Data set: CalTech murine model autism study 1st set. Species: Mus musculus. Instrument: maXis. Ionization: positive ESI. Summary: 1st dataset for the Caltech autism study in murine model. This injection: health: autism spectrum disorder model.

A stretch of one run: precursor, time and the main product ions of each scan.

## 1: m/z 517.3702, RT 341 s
strong (>30%): 517.3720
medium (5-30%): 112.9867 158.0794 164.9354 176.8905 181.0371 241.9938 388.8954 426.8421 458.9294 469.1242 474.1480 493.0566 514.4492
weak (<5%): 149.0100 151.1528 173.0818 254.8951 274.9733 346.7975 383.1607 420.0903 428.0620 438.1168 470.0221 476.0014 514.6049 515.2890

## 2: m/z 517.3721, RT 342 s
strong (>30%): 517.3671
weak (<5%): 196.9782 198.8582 233.9886 301.8323 307.0615 312.9462 321.2066 328.8624 332.9461 342.9291 343.9388 349.1863 362.9495 386.4775 398.0912 398.7364 400.6979 447.8688 449.1719 456.7740 472.3953 477.1930 477.8728 478.0236 514.3109 515.3078 515.7177

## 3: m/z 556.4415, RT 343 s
strong (>30%): 556.4335
medium (5-30%): 113.1317 133.0890 177.1170 224.0168 260.8386 262.0414 273.2038 301.9898 305.1509 341.1734 367.2101 371.7970 374.9852 385.1702 391.9654 398.0664 402.1585 425.2654 444.1564 454.2766 459.1147 478.2123 495.4095 508.9882 520.0706 539.4182 540.4329

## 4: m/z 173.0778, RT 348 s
strong (>30%): 173.0782
medium (5-30%): 79.0209 131.8728 132.0035 132.8837 149.9376 150.0123 167.9492
weak (<5%): 131.9297

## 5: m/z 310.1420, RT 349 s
strong (>30%): 240.0582 310.1410
medium (5-30%): 112.0483 131.0682 167.0280 174.9859 177.0034 192.8454 197.0422 197.0877 214.0686 222.0244 235.0633 248.9004 257.0214 257.0638 265.8414 267.2284 293.0937

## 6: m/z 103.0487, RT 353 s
strong (>30%): 79.0172 88.0227 97.0266
medium (5-30%): 100.0316 103.0513
weak (<5%): 85.0261

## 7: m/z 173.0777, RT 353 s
strong (>30%): 173.0781
medium (5-30%): 104.0079 118.9089 130.0629 131.0278 132.0025 140.0336 149.9439 150.0101
weak (<5%): 105.9955 131.9282 132.8872

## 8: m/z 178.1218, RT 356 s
strong (>30%): 178.1201
medium (5-30%): 101.0029 116.0703 119.0169 132.9406 135.9268 146.9978 149.0086 167.0237

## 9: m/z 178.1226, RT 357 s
strong (>30%): 178.1238
medium (5-30%): 98.9848 101.0014 119.0434 129.9818 134.0205 166.1099

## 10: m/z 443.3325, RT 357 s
strong (>30%): 443.3368
medium (5-30%): 85.0637 120.9534 169.9869 187.1133 200.0334 215.0132 233.0297 248.9643 283.2602 371.9861 384.0212 398.3713 405.0086 409.4612 417.9562 426.3111 441.2886
weak (<5%): 254.2499 267.1657 269.9326 280.9147 284.8017 371.9189 385.2528 385.2828 386.1877 423.9248

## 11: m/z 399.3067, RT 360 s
strong (>30%): 399.3087
medium (5-30%): 132.9832 212.9169 217.9504 317.9007 326.0509 329.0290 357.0966 375.1535 384.1252 396.6803
weak (<5%): 186.9991 226.0733 272.9139 313.8478 338.1833 339.2254 351.0337 360.8846 362.9348 396.9792 397.2715

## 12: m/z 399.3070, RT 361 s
strong (>30%): 399.3044
medium (5-30%): 168.9821 263.0864 310.9200 329.3932 336.9614 340.0327 341.2187 362.3366 363.4177 371.6999 397.1917 397.4688
weak (<5%): 146.1054 205.0099 232.0404 250.9091 279.9955 284.8541 294.8830 294.8992 300.8677 328.8920 339.2498 341.1220 374.8442 379.3142 397.2857

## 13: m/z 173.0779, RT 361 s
strong (>30%): 173.0778
medium (5-30%): 115.0498 119.9096 131.9286 146.0098 150.0098 150.8855 151.9368 167.9532
weak (<5%): 116.8610

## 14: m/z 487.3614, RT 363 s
strong (>30%): 109.1024 177.0166 218.9737 221.1140 226.9814 227.0683 249.9773 277.9540 279.0520 298.8300 323.0357 332.3186 339.2178 348.8718 348.9781 350.8468 354.6891 364.8494 392.8615 409.8010 419.1662 422.8896 458.9443 462.1752 462.3159 463.1634 477.8320 485.3411

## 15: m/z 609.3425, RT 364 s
strong (>30%): 609.3369
weak (<5%): 220.9222 254.8718 254.9487 324.8174 339.9101 340.9004 350.8977 354.0944 432.8025 440.7696 451.0475 456.7303 458.0327 462.0738 468.1358 471.2570 472.2081 480.7647 495.2460 507.1107 510.8337 532.7167 566.7285 591.0100 603.6567 604.7573 606.3866

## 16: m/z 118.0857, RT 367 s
strong (>30%): 118.0858
medium (5-30%): 105.5182

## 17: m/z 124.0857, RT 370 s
strong (>30%): 124.0858
medium (5-30%): 113.9626

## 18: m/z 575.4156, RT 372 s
strong (>30%): 575.4146
medium (5-30%): 218.9516 452.7932 475.0034
weak (<5%): 96.9238 184.0611 208.9630 261.0931 286.7804 289.1853 296.8547 321.0768 367.2608 375.2888 385.1769 386.1790 411.0376 448.7645 448.8887 454.9100 494.7317 522.8953 526.4962 540.0293 556.3282 557.0465 573.2751 573.3849

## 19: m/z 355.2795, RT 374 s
strong (>30%): 355.2835
medium (5-30%): 85.0993 117.0701 141.8816 206.9602 209.0582 232.0738 285.0379 289.9490 299.1300 331.3003 332.3092 353.2975
weak (<5%): 269.9441 350.3198

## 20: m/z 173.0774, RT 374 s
strong (>30%): 173.0784
medium (5-30%): 84.9590 90.9027 92.9626 114.0598 127.0487 132.9274 137.9293 150.8992 154.9402 155.9754 156.9744
weak (<5%): 151.9445 166.9733

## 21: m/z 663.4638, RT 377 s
strong (>30%): 663.4665
medium (5-30%): 448.3163 612.3052
weak (<5%): 80.9473 189.7878 205.0923 274.1585 278.8578 316.8724 317.0090 336.8966 355.9256 376.8582 382.8561 392.8682 399.3884 412.8338 498.0252 545.0132 548.7264 587.8523 608.3964 620.1295 621.1030 624.9858 659.5164 661.3897 661.4700

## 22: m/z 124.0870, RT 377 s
strong (>30%): 124.0858
medium (5-30%): 99.5306

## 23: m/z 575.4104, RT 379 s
strong (>30%): 575.4124
weak (<5%): 167.9385 217.0970 229.9825 242.2323 246.8993 271.9371 284.9502 310.9830 367.1339 390.8782 418.7793 422.8103 428.3579 449.3423 451.1544 469.1216 482.9560 489.8362 490.7970 506.2363 526.5052 527.0136 527.4930 531.6580 533.0087 538.0590 573.1543

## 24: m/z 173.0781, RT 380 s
strong (>30%): 173.0782
medium (5-30%): 131.0316 131.9935 132.8861 133.9283 143.9738 147.9980 155.9732 158.0241

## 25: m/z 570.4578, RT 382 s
strong (>30%): 227.2324 553.4337 570.4496
medium (5-30%): 131.0018 133.0879 146.0699 175.1136 195.0151 196.8580 221.1359 239.1525 309.3271 368.9642 385.1719 387.7428 395.7377 405.8044 412.9673 428.7662 453.1283 479.8288 492.8625 509.3981 524.7169 526.9739 536.0040 537.5225 560.6931

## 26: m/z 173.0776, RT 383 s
strong (>30%): 173.0769
medium (5-30%): 130.0398 131.9244 140.0351 149.9411 151.9418

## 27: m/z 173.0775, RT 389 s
strong (>30%): 173.0774
medium (5-30%): 84.9541 130.0609 132.0036 149.9424 151.0452 167.0275 167.9562
weak (<5%): 165.9548

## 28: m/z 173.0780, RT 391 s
strong (>30%): 173.0781
medium (5-30%): 102.9504 114.9381 130.9688 149.9380 151.9370 154.9440 167.9473 169.9471
weak (<5%): 155.9710

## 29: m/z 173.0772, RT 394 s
strong (>30%): 173.0759
medium (5-30%): 90.9054 125.9891 129.9379 131.0851 131.9285 144.0015 149.9410 150.0117 154.0957 154.9644 167.9504

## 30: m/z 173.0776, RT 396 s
strong (>30%): 173.0788
medium (5-30%): 113.0316 114.9724 131.0252 132.9346 149.9359 151.0036
weak (<5%): 131.0646 131.9236

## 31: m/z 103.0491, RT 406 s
strong (>30%): 88.0216 97.0282
medium (5-30%): 79.0194 90.9340
weak (<5%): 84.9598 89.0882 92.0942

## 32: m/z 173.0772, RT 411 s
strong (>30%): 173.0786
medium (5-30%): 114.9469 128.1014 130.0612 131.9327 132.9326 148.9426 150.0141 151.9186
weak (<5%): 149.9428 168.9085

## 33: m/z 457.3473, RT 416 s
strong (>30%): 457.3474
medium (5-30%): 235.9292 254.9086 321.8518 334.9985 356.8937 357.0929 367.8879 376.6888 414.3341 437.1196
weak (<5%): 82.0260 256.8588 320.1922 328.7676 358.9138 366.8324 367.1883 387.0637 400.8416 401.0508 454.0853

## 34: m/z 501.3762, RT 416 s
strong (>30%): 501.3738
medium (5-30%): 81.0212 149.0899 192.9340 256.0087 271.8852 276.0693 280.9808 307.2545 310.1479 322.8151 350.8727 374.9105 385.2778 410.9158 416.9093 423.1760 423.6578 425.9893 426.3716 433.1621 434.3524 435.2155 469.3705 472.0558 473.7363 474.5598 498.2816

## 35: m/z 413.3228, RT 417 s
strong (>30%): 413.3206
medium (5-30%): 203.0261 234.9204 242.9110 266.8482 270.1786 278.8833 328.9002 339.1982 343.1846 354.2253 359.2854 361.4464 371.2981 374.0473 409.2322 411.3233
weak (<5%): 83.0210 132.9842 198.9695 218.9158 221.0219 242.8688 306.9325 336.0640 366.0050 368.9281 370.9507

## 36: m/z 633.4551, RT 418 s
strong (>30%): 633.4530
weak (<5%): 75.0840 264.9871 292.9098 332.0535 343.2152 345.0189 361.8941 386.8359 387.1753 394.7129 399.1649 400.8201 452.8177 483.0140 485.9110 486.3685 486.7491 499.3278 534.8365 544.7613 579.8203 595.0822 601.0114 605.8358 608.6313 615.1276 630.2587

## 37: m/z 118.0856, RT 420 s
strong (>30%): 118.0866
medium (5-30%): 113.0153

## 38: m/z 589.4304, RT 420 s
strong (>30%): 589.4271
medium (5-30%): 244.0813 568.7339
weak (<5%): 80.9460 133.0863 135.0829 253.9758 266.1237 282.9329 294.9547 295.0007 307.8840 308.7405 391.8282 394.2073 466.1822 474.0705 478.9847 480.8005 485.2736 505.0558 509.0056 512.7766 520.7858 550.9756 562.7692 587.4170 587.5556

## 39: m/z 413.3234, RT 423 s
strong (>30%): 413.3233
weak (<5%): 184.9697 218.9255 257.9078 262.1602 269.7347 274.8752 283.9555 300.9979 316.9370 324.0723 351.1104 351.2236 354.0826 369.0761 371.7514

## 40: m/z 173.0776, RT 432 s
strong (>30%): 173.0752
medium (5-30%): 102.9723 131.0303 132.8862 137.9186 145.9837 149.9414 167.9492
weak (<5%): 90.9013

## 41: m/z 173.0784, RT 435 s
strong (>30%): 173.0762
medium (5-30%): 130.0597 149.9350 151.9790 155.9714
weak (<5%): 165.0062

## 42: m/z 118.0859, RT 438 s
strong (>30%): 118.0858
medium (5-30%): 92.9482

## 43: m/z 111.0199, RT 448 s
strong (>30%): 77.9986 87.0004 88.0040 96.9852 97.0071 106.0128 111.0196
medium (5-30%): 88.0203 92.9015 101.0459 107.0143 109.0182

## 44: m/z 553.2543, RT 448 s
strong (>30%): 553.2557
medium (5-30%): 136.0659 140.9971 158.9633 206.0840 216.8870 260.9331 284.8418 287.1373 289.9136 291.1599 324.9239 338.1083 344.7886 366.8940 398.8452 402.2378 411.0287 449.7360 450.2132 453.6520 453.9859 456.8916 526.8672 526.9962 527.4977 544.2150 550.1727

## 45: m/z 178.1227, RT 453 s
strong (>30%): 178.1240
medium (5-30%): 91.0528 119.0495 153.9354 155.9729 171.9426 176.0210

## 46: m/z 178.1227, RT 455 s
strong (>30%): 119.0498 178.1198
medium (5-30%): 94.9376 120.0701 149.1033 150.9808 155.9699
weak (<5%): 159.0036

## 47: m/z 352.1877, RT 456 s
strong (>30%): 240.0634 241.0670 331.2997
medium (5-30%): 80.9446 105.0167 117.0749 127.0894 132.9837 139.0778 161.0100 166.9752 170.0769 173.1521 179.0328 181.0872 183.8228 230.1372 239.0745 250.9767 251.2731 253.0575 258.9294 298.0583 313.2825 316.1070 323.1624 332.1290 349.3033

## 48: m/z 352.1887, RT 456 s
strong (>30%): 240.0647
medium (5-30%): 82.9475 131.0888 170.9463 184.0744 217.1823 223.0396 230.0770 239.2444 241.0290 241.0700 242.0741 247.2073 264.2670 265.1331 268.8846 282.1021 285.9443 294.8567 310.0615 313.2813 322.9981 329.0259 329.8799 331.3152 332.2278 332.2968 350.1745

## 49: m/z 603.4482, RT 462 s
strong (>30%): 603.4406
medium (5-30%): 144.0782 351.2022 404.7292 513.8097
weak (<5%): 214.9802 277.8197 283.0265 287.9090 326.8856 336.9776 409.9136 444.1957 448.7974 456.3406 466.9247 527.7604 558.7919 565.8741 566.9844

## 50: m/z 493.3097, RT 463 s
strong (>30%): 493.3043
medium (5-30%): 113.1326 149.0230 155.1819 206.0445 217.1290 218.1367 233.1581 234.0554 246.1608 254.1058 276.0671 291.0905 300.8594 315.1048 315.2505 318.9944 319.1214 320.0932 345.2912 346.3026 415.2182 421.2166 421.2509 434.9322 436.2398 438.0878 490.2119

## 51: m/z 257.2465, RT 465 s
strong (>30%): 257.2428
medium (5-30%): 75.0443 80.9497 85.0995 89.0602 97.0991 192.9536 201.1012 201.1883 203.0903 213.0085 221.9110 223.8945 227.9409 253.8985 254.0036
weak (<5%): 172.1408 221.1880
